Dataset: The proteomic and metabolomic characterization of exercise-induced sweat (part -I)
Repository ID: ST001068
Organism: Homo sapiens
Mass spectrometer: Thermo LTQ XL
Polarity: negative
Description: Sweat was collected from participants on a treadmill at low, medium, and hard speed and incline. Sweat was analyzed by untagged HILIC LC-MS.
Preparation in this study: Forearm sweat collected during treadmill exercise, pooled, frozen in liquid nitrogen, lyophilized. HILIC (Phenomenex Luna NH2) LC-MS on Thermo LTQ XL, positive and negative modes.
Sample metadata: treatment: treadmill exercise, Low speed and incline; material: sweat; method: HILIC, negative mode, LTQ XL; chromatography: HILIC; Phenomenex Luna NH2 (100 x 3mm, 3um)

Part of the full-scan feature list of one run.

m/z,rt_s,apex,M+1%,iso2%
129.056,3,2.9e4,-,-
193.054,5,2.6e4,-,-
129.056,7,2.8e4,-,-
193.054,10,2.9e4,-,-
193.054,12,2.8e4,-,-
186.818,14,4.2e4,-,-
129.056,18,2.9e4,-,-
193.054,19,2.8e4,-,-
100.962,19,3.8e4,-,-
186.789,20,2.2e4,-,-
186.809,21,2.8e4,-,-
129.056,22,2.9e4,-,-
186.797,24,3.4e4,-,-
128.960,24,4.9e4,-,-
193.054,24,3.5e4,-,-
186.791,26,2.9e4,-,-
129.056,26,2.9e4,-,-
128.960,31,3.3e4,-,-
247.041,32,2.3e4,-,-
193.054,32,3.9e4,-,-
337.206,33,4.3e4,-,-
309.175,33,3.2e5,15,-
293.180,33,2.3e5,-,-
186.817,33,2.4e4,-,-
353.201,34,9.6e4,-,-
265.149,34,1.7e6,13,4
397.228,34,3.9e4,-,-
187.043,34,2.6e6,7,-
186.046,34,6.8e5,-,-
339.200,36,9.1e4,-,-
325.185,36,2.1e5,21,-
311.169,37,2.9e5,18,-
100.961,37,2.0e4,-,-
297.154,37,1.6e5,-,-
391.235,37,2.3e5,-,-
184.073,38,3.6e5,-,-
363.203,38,1.5e5,-,-
329.234,38,8.1e4,-,-
138.032,38,5.6e4,-,-
269.079,38,3.0e4,-,-
129.056,38,2.6e4,-,-
249.024,38,1.0e5,-,-
335.171,38,2.6e5,-,-
112.986,38,1.3e6,-,-
158.992,38,7.2e4,-,-
201.114,39,2.0e5,-,-
128.960,39,3.2e4,-,-
187.098,39,1.3e5,-,-
132.868,40,5.0e4,-,-
129.020,40,4.7e4,-,-
129.057,40,2.9e4,-,-
115.004,41,6.9e4,-,-
124.985,41,8.3e4,-,-
146.967,41,2.6e5,-,-
107.994,41,6.3e4,-,-
186.806,42,3.4e4,-,-
100.961,42,2.6e4,-,-
133.992,44,3.2e4,-,-
137.025,44,7.5e4,-,-
193.054,45,3.2e4,-,-
218.960,47,1.2e5,-,-
216.963,47,1.2e5,-,-
137.036,47,2.7e6,6,-
145.051,47,2.8e4,-,-
143.035,48,2.6e4,-,-
128.960,49,4.3e4,-,-
124.925,51,1.0e5,-,-
126.923,51,1.0e5,-,-
103.004,51,1.2e5,-,-
137.025,51,9.7e4,-,-
112.017,51,3.6e4,-,-
157.015,52,1.3e6,7,-
113.025,52,8.3e5,6,-
247.042,52,5.3e4,-,-
131.036,52,2.9e5,-,-
129.056,53,6.3e5,7,-
117.056,53,3.9e5,-,-
135.031,53,7.4e4,-,-
100.961,53,6.7e4,-,-
106.042,53,2.7e5,-,-
163.062,53,6.9e4,-,-
257.070,55,1.3e5,-,-
193.054,55,6.5e4,-,-
115.041,55,8.1e5,6,-
209.067,55,3.1e5,-,-
199.038,55,1.7e5,-,-
201.035,55,6.3e4,-,-
171.067,55,6.6e4,-,-
253.094,55,3.8e4,-,-
117.020,56,3.5e6,4,1
103.041,60,1.1e5,-,-
128.960,61,3.7e4,-,-
202.109,61,4.4e4,-,-
205.023,66,4.1e4,-,-
186.804,66,2.6e4,-,-
186.824,66,2.5e4,-,-
137.011,66,2.3e4,-,-
103.041,68,3.2e4,-,-
183.042,68,6.2e5,7,-
138.039,68,3.9e5,-,-
